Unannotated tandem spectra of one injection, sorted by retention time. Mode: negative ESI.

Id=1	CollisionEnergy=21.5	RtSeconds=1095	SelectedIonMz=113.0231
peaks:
68.994 : 100
//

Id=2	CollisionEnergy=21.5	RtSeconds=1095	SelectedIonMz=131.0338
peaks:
71.019 : 22
71.023 : 8
85.064 : 17
87.044 : 39
99.924 : 16
102.910 : 5
113.925 : 100
131.034 : 20
//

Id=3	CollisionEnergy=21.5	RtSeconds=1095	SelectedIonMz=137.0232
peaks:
93.033 : 100
108.020 : 15
137.023 : 97
//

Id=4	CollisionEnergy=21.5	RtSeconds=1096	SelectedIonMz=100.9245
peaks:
99.924 : 34
100.899 : 1
100.925 : 30
100.932 : 100
//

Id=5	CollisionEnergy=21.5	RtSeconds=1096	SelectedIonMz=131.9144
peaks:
99.924 : 6
100.932 : 6
115.919 : 100
//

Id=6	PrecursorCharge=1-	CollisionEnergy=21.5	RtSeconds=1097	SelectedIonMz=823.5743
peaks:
81.985 : 83
127.852 : 84
152.080 : 94
790.889 : 100
//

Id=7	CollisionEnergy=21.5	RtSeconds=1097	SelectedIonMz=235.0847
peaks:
90.932 : 57
102.932 : 22
103.919 : 28
128.984 : 27
129.092 : 19
134.972 : 16
145.016 : 100
146.958 : 53
178.040 : 29
202.939 : 71
203.941 : 24
//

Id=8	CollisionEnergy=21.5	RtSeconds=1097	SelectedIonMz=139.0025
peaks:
90.915 : 27
96.958 : 52
111.007 : 89
139.004 : 100
//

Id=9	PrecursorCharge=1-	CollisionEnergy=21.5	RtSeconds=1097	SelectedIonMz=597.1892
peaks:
100.932 : 16
112.984 : 13
115.919 : 50
158.974 : 100
375.270 : 4
//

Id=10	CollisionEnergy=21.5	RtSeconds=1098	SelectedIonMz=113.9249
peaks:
68.994 : 42
69.998 : 42
97.930 : 12
113.925 : 100
//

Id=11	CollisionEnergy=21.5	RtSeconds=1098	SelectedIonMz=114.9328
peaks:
68.994 : 17
97.930 : 11
99.924 : 66
114.933 : 100
//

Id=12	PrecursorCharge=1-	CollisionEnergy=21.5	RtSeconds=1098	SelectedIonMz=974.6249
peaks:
100.932 : 16
115.919 : 41
158.974 : 100
//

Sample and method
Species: Solanum lycopersicum
Instrument: Thermo Q Exactive Plus Orbitrap
Preparation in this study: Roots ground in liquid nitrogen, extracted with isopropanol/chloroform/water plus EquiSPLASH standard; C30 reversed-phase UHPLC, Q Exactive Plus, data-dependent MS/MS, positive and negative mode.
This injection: method: C30 reversed phase, negative mode; extract: isopropanol/chloroform/methanol lipid extraction; material: roots; strain: Moneymaker; treatment: hypoxia (48 h waterlogging)
Dataset: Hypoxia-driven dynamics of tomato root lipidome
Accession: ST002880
